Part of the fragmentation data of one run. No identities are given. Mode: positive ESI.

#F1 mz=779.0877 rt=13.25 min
371.162 = 999
439.152 = 255
218.089 = 104
90.977 = 91
218.115 = 56
507.135 = 48

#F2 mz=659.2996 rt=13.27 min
371.162 = 999
311.127 = 293
142.939 = 122
412.192 = 42

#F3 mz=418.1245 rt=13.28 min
311.126 = 999
142.939 = 650
62.982 = 237
129.988 = 186
352.156 = 77
224.266 = 53
334.204 = 49
51.960 = 44
311.166 = 43

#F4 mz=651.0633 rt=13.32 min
311.126 = 999
379.114 = 250
90.977 = 189
142.938 = 160
74.097 = 89
158.964 = 76
303.334 = 53
447.101 = 51
352.152 = 49

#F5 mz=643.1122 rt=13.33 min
371.162 = 999
439.148 = 106
90.977 = 101
311.126 = 95
412.189 = 40

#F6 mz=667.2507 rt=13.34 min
311.126 = 999
142.938 = 323
90.977 = 107
303.340 = 95
74.097 = 83
226.952 = 82
352.150 = 63
576.635 = 56
337.013 = 55
69.071 = 47

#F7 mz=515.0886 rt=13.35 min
311.126 = 999
142.939 = 281
90.977 = 117
379.115 = 75
352.153 = 62
303.327 = 57

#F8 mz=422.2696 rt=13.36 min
74.097 = 999
90.977 = 319
349.179 = 239
82.945 = 197
57.071 = 89
303.330 = 81
80.949 = 73
218.920 = 69
158.964 = 67
226.950 = 49

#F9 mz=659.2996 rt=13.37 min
371.163 = 999
311.127 = 242
217.119 = 212
142.938 = 106
303.325 = 68
217.094 = 57
587.693 = 45
235.103 = 42
327.982 = 40

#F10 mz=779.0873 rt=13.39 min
371.163 = 999
439.150 = 355
90.977 = 88
507.137 = 58
726.036 = 43
158.964 = 42
524.985 = 41
578.761 = 40

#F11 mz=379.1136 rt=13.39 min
311.126 = 999
142.939 = 529
90.977 = 69
352.154 = 55

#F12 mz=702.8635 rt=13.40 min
226.951 = 999
90.977 = 808
158.964 = 608
371.161 = 247
129.988 = 69
362.927 = 53
265.962 = 45
74.097 = 43

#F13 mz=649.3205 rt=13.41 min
649.318 = 999
218.100 = 295
529.368 = 200
99.039 = 74
303.317 = 70
569.076 = 69
382.031 = 63
302.689 = 60
441.724 = 55
51.937 = 53

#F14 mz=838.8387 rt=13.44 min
226.951 = 999
158.964 = 620
90.977 = 517
362.927 = 169
371.163 = 157
129.988 = 104
224.258 = 65
80.948 = 53
265.963 = 51
652.921 = 47

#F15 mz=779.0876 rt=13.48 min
371.163 = 999
439.149 = 262
90.977 = 102
303.342 = 80
507.133 = 63

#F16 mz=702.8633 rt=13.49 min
226.951 = 999
90.977 = 705
158.964 = 623
371.162 = 134
129.988 = 83
226.926 = 47
362.924 = 45

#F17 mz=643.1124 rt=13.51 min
371.163 = 999
439.149 = 127
90.977 = 121
74.097 = 113
412.190 = 61

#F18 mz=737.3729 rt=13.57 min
737.372 = 999
74.097 = 298
617.420 = 232
303.320 = 99
87.010 = 48

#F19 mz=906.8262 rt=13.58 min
226.952 = 999
158.964 = 540
90.977 = 507
219.072 = 194
362.925 = 154
371.162 = 133
129.988 = 111
430.914 = 89
224.165 = 68
739.603 = 62

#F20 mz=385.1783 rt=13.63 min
385.179 = 999
74.097 = 157
303.347 = 99
303.314 = 98
273.067 = 50
83.957 = 44

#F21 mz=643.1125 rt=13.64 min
371.163 = 999
217.996 = 175
439.150 = 113
90.977 = 91
74.097 = 77
371.113 = 61
371.216 = 44
303.343 = 41

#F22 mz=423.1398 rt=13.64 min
355.152 = 999
142.939 = 275
90.977 = 209
82.945 = 167
158.964 = 91
218.920 = 64

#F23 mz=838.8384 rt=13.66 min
226.951 = 999
158.964 = 469
90.977 = 465
362.925 = 203
129.988 = 102
371.164 = 80
294.940 = 72
430.916 = 68
224.256 = 43
158.930 = 42

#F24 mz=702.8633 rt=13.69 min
226.951 = 999
90.977 = 644
158.964 = 579
218.239 = 99
129.987 = 63
362.924 = 58
371.162 = 58

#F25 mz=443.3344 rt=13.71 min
443.336 = 999
385.176 = 172
303.329 = 142
80.948 = 64
286.202 = 47
181.796 = 46
173.880 = 42
387.713 = 42

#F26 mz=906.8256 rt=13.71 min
226.951 = 999
90.977 = 515
158.964 = 512
362.925 = 216
129.988 = 84
224.258 = 73
430.917 = 69
265.963 = 62
905.138 = 53
206.867 = 51

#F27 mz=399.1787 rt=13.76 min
399.179 = 999
142.939 = 314
319.223 = 40
303.323 = 15

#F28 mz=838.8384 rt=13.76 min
226.952 = 999
158.964 = 550
90.977 = 475
362.926 = 194
430.915 = 92
129.988 = 91
294.938 = 47
224.260 = 43
265.963 = 40

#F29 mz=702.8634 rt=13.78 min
226.952 = 999
90.977 = 719
158.964 = 668
129.987 = 85
303.339 = 49
362.927 = 42

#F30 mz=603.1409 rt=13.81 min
467.205 = 999
399.179 = 498
198.965 = 410
355.079 = 404
311.091 = 237
242.954 = 224
62.982 = 104
142.938 = 53
51.911 = 47

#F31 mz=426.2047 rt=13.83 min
385.178 = 999
426.204 = 69
303.337 = 59
119.907 = 48
103.892 = 45
246.255 = 45
363.427 = 41

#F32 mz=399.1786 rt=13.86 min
399.179 = 999
142.939 = 326
319.221 = 45
303.340 = 29
73.029 = 18
306.034 = 17
183.058 = 17

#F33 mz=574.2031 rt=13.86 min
467.205 = 999
198.965 = 408
355.080 = 350
311.090 = 236
242.955 = 205
62.982 = 99
399.179 = 44
224.263 = 42
51.911 = 40

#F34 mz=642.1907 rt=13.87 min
467.205 = 999
198.965 = 385
355.080 = 328
311.089 = 228
242.954 = 175
62.983 = 92
74.097 = 49
224.274 = 45

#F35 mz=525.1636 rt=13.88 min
467.205 = 999
355.080 = 343
198.965 = 287
311.089 = 204
242.954 = 165
62.982 = 135
303.310 = 81
197.870 = 51
399.183 = 51
461.223 = 45

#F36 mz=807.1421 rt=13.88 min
467.205 = 999
355.080 = 220
198.965 = 159
311.091 = 99
242.954 = 82
303.334 = 61

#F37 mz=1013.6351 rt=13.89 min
220.973 = 999
445.223 = 953
202.962 = 914
74.097 = 681
333.098 = 609
315.086 = 130
265.962 = 130
467.203 = 111
226.951 = 82
202.941 = 58

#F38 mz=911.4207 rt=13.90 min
467.205 = 999
355.080 = 295
198.965 = 271
311.089 = 169
242.955 = 157
217.043 = 103

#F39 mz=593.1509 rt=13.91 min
467.206 = 999
355.080 = 361
198.964 = 339
311.091 = 260
242.955 = 178
62.982 = 92
303.330 = 89
357.354 = 65
485.800 = 65

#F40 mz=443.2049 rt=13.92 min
443.205 = 999
142.939 = 309
363.249 = 44
385.177 = 25

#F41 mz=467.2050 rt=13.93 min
467.205 = 999
198.965 = 865
355.079 = 716
311.090 = 444
242.954 = 378
62.982 = 285
217.000 = 41
51.910 = 36

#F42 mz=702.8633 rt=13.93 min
226.951 = 999
90.977 = 728
158.964 = 621
129.987 = 91
362.926 = 72
467.204 = 53

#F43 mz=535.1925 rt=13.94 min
467.205 = 999
198.965 = 446
355.080 = 340
90.977 = 282
311.091 = 262
242.956 = 171
80.948 = 141
62.982 = 108
467.130 = 63
272.945 = 41

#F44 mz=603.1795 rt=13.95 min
90.977 = 999
80.948 = 544
272.944 = 249
467.205 = 236
158.964 = 194
216.922 = 187
204.957 = 178
226.950 = 137
262.915 = 70
198.965 = 68

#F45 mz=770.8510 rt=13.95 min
226.951 = 999
90.977 = 599
158.964 = 434
195.003 = 252
362.925 = 132
303.320 = 69
80.948 = 47

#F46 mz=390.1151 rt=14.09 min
283.030 = 999
285.046 = 680
267.000 = 72
269.017 = 66
301.042 = 56
94.051 = 46
267.032 = 46
100.911 = 43

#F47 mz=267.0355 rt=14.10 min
73.047 = 999
91.058 = 985
229.001 = 412
267.035 = 294
252.983 = 258
265.019 = 192
227.022 = 106
251.932 = 73
54.932 = 63

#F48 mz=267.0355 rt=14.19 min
73.047 = 999
91.058 = 907
229.002 = 357
252.983 = 237
267.035 = 229
265.019 = 208
227.022 = 114
225.043 = 77
251.004 = 74
247.011 = 59

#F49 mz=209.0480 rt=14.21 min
125.082 = 999
111.067 = 308
209.049 = 286
167.092 = 192
57.071 = 77

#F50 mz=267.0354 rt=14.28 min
73.047 = 999
91.058 = 987
229.001 = 363
252.983 = 322
265.019 = 261
267.035 = 236
227.022 = 116
251.004 = 88
225.043 = 73
211.027 = 59

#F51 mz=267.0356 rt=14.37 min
73.047 = 999
91.058 = 845
229.002 = 338
252.984 = 247
265.020 = 205
267.035 = 195
227.022 = 128
251.004 = 71
225.043 = 69
211.027 = 60

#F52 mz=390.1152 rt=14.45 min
283.031 = 999
285.046 = 589
301.041 = 105
266.999 = 69
224.211 = 53
269.016 = 46

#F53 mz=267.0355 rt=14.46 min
73.047 = 999
91.058 = 913
229.002 = 386
252.983 = 285
267.035 = 235
265.019 = 211
227.022 = 116
251.003 = 93
225.043 = 71
220.274 = 59

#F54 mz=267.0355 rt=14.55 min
73.047 = 999
91.058 = 913
229.001 = 375
252.983 = 311
265.020 = 240
267.035 = 203
227.022 = 111
251.005 = 103
225.043 = 79
211.027 = 74

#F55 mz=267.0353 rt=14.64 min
73.047 = 999
91.058 = 860
229.001 = 364
252.984 = 256
265.020 = 230
267.035 = 211
227.022 = 102
251.005 = 98
225.043 = 62
247.013 = 56

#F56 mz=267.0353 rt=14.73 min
73.047 = 999
91.058 = 943
229.002 = 391
252.984 = 279
265.020 = 194
267.036 = 173
227.022 = 121
251.004 = 78
211.028 = 68
247.013 = 67

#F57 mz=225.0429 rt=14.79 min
225.043 = 999
218.548 = 140
150.102 = 42
141.636 = 38
164.094 = 37
91.746 = 33
81.149 = 33
56.493 = 32
76.854 = 31

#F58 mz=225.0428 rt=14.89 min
225.043 = 999
75.026 = 44
150.102 = 40
134.906 = 33
108.850 = 33

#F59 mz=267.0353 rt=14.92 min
73.047 = 999
91.058 = 919
229.002 = 374
252.983 = 309
267.035 = 232
265.020 = 224
227.023 = 102
251.005 = 93
225.043 = 61
211.027 = 59

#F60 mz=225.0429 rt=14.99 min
225.043 = 999
218.534 = 108
154.563 = 29
70.533 = 29
54.100 = 27
83.768 = 26
65.121 = 25
91.069 = 24

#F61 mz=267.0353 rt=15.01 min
73.047 = 999
91.058 = 851
229.002 = 362
252.983 = 236
267.035 = 220
265.020 = 219
227.022 = 101
251.005 = 83
225.042 = 68
211.027 = 62

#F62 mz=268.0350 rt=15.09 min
73.047 = 999
91.058 = 972
230.001 = 389
253.983 = 372
266.020 = 361
268.036 = 333
74.047 = 273
229.001 = 224
92.057 = 220
74.051 = 174

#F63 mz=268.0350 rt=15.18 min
73.047 = 999
91.058 = 914
268.036 = 382
230.001 = 368
266.020 = 287
253.984 = 287
229.002 = 175
74.048 = 173
74.051 = 173
92.058 = 162

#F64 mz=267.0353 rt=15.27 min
73.047 = 999
91.058 = 857
229.002 = 391
252.983 = 272
265.020 = 225
267.035 = 195
227.022 = 113
251.005 = 65
248.988 = 59
225.042 = 54

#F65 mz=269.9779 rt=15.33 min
269.979 = 999
73.047 = 176
255.983 = 141
93.055 = 128
91.058 = 120
224.214 = 98
200.054 = 94
75.044 = 92
152.999 = 78

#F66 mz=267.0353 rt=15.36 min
73.047 = 999
91.058 = 854
229.001 = 359
252.983 = 292
265.019 = 236
267.035 = 201
227.023 = 111
251.005 = 98
225.042 = 72
247.012 = 63

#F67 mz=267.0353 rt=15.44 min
73.047 = 999
91.058 = 875
229.001 = 340
252.983 = 267
265.019 = 236
267.035 = 209
227.022 = 103
251.003 = 76
211.027 = 62
225.042 = 56

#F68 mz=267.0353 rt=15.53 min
73.047 = 999
91.058 = 882
229.001 = 344
252.983 = 259
267.035 = 227
265.020 = 213
227.022 = 116
251.004 = 87
225.043 = 64
211.027 = 53

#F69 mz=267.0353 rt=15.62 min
73.047 = 999
91.058 = 918
229.001 = 337
252.983 = 269
265.019 = 229
267.035 = 182
227.022 = 129
251.005 = 80
225.043 = 59
247.013 = 56

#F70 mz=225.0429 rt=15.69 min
225.043 = 999
218.120 = 130
150.103 = 30

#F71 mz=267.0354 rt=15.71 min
73.047 = 999
91.058 = 898
229.001 = 343
252.983 = 278
267.035 = 214
265.020 = 212
251.005 = 88
227.023 = 85
225.042 = 65
211.026 = 57

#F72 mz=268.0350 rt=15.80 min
73.047 = 999
91.058 = 930
230.002 = 359
253.984 = 327
266.021 = 317
268.036 = 275
74.047 = 196
92.058 = 188
229.002 = 149
219.877 = 144

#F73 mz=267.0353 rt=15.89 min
73.047 = 999
91.058 = 906
229.001 = 399
252.983 = 277
265.020 = 229
267.035 = 211
227.022 = 110
251.004 = 62
211.027 = 56
225.043 = 56

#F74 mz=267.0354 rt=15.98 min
73.047 = 999
91.058 = 864
229.002 = 373
252.983 = 259
265.020 = 222
267.035 = 196
227.022 = 102
251.005 = 77
211.028 = 67
225.042 = 59

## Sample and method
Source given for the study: environmental samples
MS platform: Q Exactive HF
Preparation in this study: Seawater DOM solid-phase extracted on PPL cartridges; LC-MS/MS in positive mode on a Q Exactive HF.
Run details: extract: PPL solid-phase extraction; setting: ocean cast 12; method: LC-MS/MS positive mode, Q Exactive HF; material: seawater dissolved organic matter
Dataset: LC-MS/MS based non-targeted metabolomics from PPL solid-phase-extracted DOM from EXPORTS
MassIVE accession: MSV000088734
